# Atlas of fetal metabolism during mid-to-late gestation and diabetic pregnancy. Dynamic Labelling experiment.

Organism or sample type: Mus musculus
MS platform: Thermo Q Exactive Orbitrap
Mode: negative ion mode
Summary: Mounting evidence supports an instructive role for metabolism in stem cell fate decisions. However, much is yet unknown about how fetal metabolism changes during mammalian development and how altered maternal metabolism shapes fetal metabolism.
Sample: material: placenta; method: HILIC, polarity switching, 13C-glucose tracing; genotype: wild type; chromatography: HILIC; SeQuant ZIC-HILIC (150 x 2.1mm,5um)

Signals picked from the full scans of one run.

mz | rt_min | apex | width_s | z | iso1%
247.1113 | 2.15 | 4.9e5 | 10 | - | -
131.0699 | 2.15 | 3.8e5 | 16 | - | -
172.9900 | 2.20 | 1.3e7 | 13 | 1 | 6
148.9995 | 2.31 | 2.9e5 | 13 | - | -
190.0531 | 2.37 | 5.5e5 | 36 | 1 | 8
178.0496 | 2.37 | 3.8e5 | 36 | 1 | 8
188.9851 | 2.48 | 2.6e6 | 13 | - | -
134.0458 | 2.48 | 3.5e5 | 23 | 1 | 5
121.0281 | 2.58 | 5.2e6 | 23 | 1 | 7
114.9349 | 2.64 | 4.7e5 | 16 | - | -
123.9006 | 2.64 | 4.1e5 | 16 | - | -
121.0392 | 2.69 | 4.4e5 | 16 | - | -
125.0342 | 2.69 | 4.2e5 | 23 | 1 | 5
194.0117 | 2.85 | 1.2e6 | 26 | 1 | 5
231.1340 | 2.91 | 3.3e5 | 29 | 1 | 10
172.9566 | 2.96 | 3.1e5 | 87 | - | -
87.0437 | 2.96 | 2.6e5 | 48 | - | -
139.0056 | 3.12 | 3.1e5 | 103 | 1 | 3
227.0662 | 3.12 | 2.7e5 | 16 | 1 | 12
263.0433 | 3.18 | 3.1e5 | 19 | 1 | 10
217.1183 | 3.23 | 6.0e5 | 29 | 1 | 10
204.0655 | 3.23 | 4.9e5 | 16 | 1 | 11
103.0387 | 3.28 | 8.0e5 | 19 | 1 | 4
212.0012 | 3.34 | 6.1e6 | 13 | 1 | 8
111.0186 | 3.34 | 2.5e6 | 16 | 1 | 3
189.0327 | 3.50 | 7.7e5 | 19 | 1 | 6
134.0458 | 3.50 | 6.6e5 | 26 | 1 | 5
155.0449 | 3.50 | 3.3e5 | 23 | 1 | 6
218.1024 | 3.55 | 2.8e6 | 26 | 1 | 9
110.9744 | 3.66 | 7.2e5 | 13 | - | -
353.0325 | 3.71 | 1.1e6 | 13 | 1 | 17
189.0028 | 3.71 | 8.1e5 | 13 | 1 | 6
117.0179 | 3.71 | 4.0e5 | 19 | - | -
130.0495 | 3.71 | 2.7e5 | 26 | 1 | 5
166.0167 | 3.82 | 1.2e7 | 19 | 1 | 4
190.0708 | 3.87 | 3.1e5 | 22 | 1 | 8
82.9527 | 3.92 | 4.6e5 | 13 | - | -
112.0502 | 3.92 | 2.6e5 | 19 | - | -
103.0386 | 3.98 | 2.5e6 | 19 | 1 | 4
89.0227 | 3.98 | 1.7e6 | 13 | - | -
181.0493 | 3.98 | 1.3e6 | 19 | 1 | 9
196.0273 | 4.03 | 1.2e6 | 19 | 1 | 5
164.0704 | 4.08 | 6.7e6 | 16 | 1 | 9
111.0185 | 4.08 | 1.2e6 | 16 | 1 | 4
178.0166 | 4.08 | 1.0e6 | 16 | 1 | 5
243.0612 | 4.08 | 1.0e6 | 19 | 1 | 10
160.0601 | 4.08 | 7.2e5 | 19 | 1 | 7
147.0437 | 4.08 | 4.9e5 | 16 | 1 | 10
408.1397 | 4.08 | 3.4e5 | 13 | 1 | 19
279.0380 | 4.08 | 3.0e5 | 19 | 1 | 12
245.0768 | 4.13 | 2.7e5 | 16 | 1 | 13
89.0229 | 4.19 | 1.3e8 | 10 | 1 | 4
150.0117 | 4.19 | 5.6e5 | 23 | 1 | 6
89.0229 | 4.24 | 1.5e8 | 10 | 1 | 3
187.0406 | 4.24 | 1.5e7 | 13 | 1 | 6
186.0443 | 4.24 | 3.9e6 | 13 | 1 | 7
270.9746 | 4.24 | 1.2e6 | 20 | - | -
87.0074 | 4.24 | 5.6e5 | 20 | - | -
221.0111 | 4.24 | 5.2e5 | 10 | - | -
288.9851 | 4.24 | 3.5e5 | 17 | - | -
269.9783 | 4.24 | 3.1e5 | 20 | - | -
115.0191 | 4.24 | 2.9e5 | 17 | - | -
89.0266 | 4.29 | 3.5e5 | 17 | - | -
89.0230 | 4.35 | 7.5e7 | 13 | 1 | 7
135.0298 | 4.35 | 6.8e6 | 17 | 1 | 5
157.0118 | 4.35 | 5.8e5 | 20 | - | -
328.0442 | 4.35 | 3.1e5 | 20 | 1 | 12
293.0509 | 4.35 | 3.0e5 | 13 | - | -
193.0705 | 4.46 | 1.8e6 | 20 | 1 | 7
142.0859 | 4.46 | 3.8e5 | 20 | 1 | 8
152.0009 | 4.57 | 4.2e6 | 19 | 1 | 3
217.0819 | 4.68 | 1.0e6 | 19 | 1 | 9
128.0339 | 4.73 | 1.7e7 | 15 | 1 | 6
160.0601 | 4.73 | 9.0e5 | 16 | 1 | 6
184.0966 | 4.78 | 1.7e6 | 15 | 1 | 9
111.0186 | 4.78 | 1.3e6 | 15 | 1 | 4
159.0761 | 4.78 | 1.0e6 | 15 | 1 | 6
155.0084 | 4.78 | 4.2e5 | 15 | - | -
116.0702 | 4.83 | 1.4e7 | 19 | 1 | 5
130.0859 | 4.83 | 1.2e7 | 31 | 1 | 6
169.0969 | 4.83 | 2.9e6 | 25 | 1 | 8
102.0546 | 4.83 | 3.2e5 | 22 | - | -
293.1750 | 4.83 | 2.9e5 | 184 | 1 | 21
267.0727 | 4.88 | 1.5e7 | 19 | 1 | 11
178.0708 | 4.88 | 2.1e6 | 16 | 1 | 7
135.0298 | 4.88 | 1.0e6 | 19 | - | -
148.0423 | 4.93 | 7.9e6 | 13 | 1 | 5
187.0711 | 4.93 | 8.0e5 | 16 | 1 | 7
126.0182 | 4.93 | 3.8e5 | 13 | - | -
144.0288 | 4.93 | 3.7e5 | 16 | - | -
253.0184 | 4.93 | 2.8e5 | 16 | - | -
189.0868 | 4.99 | 5.7e5 | 16 | 1 | 8
182.0115 | 4.99 | 4.2e5 | 20 | - | -
74.0233 | 4.99 | 3.9e5 | 16 | - | -
145.0604 | 4.99 | 2.6e5 | 16 | - | -
203.0814 | 5.04 | 7.1e6 | 17 | 1 | 12
146.0445 | 5.04 | 5.5e6 | 16 | 1 | 5
116.0339 | 5.04 | 8.6e5 | 16 | - | -
189.0392 | 5.10 | 1.1e6 | 16 | 1 | 7
225.0634 | 5.10 | 5.7e5 | 13 | 1 | 13
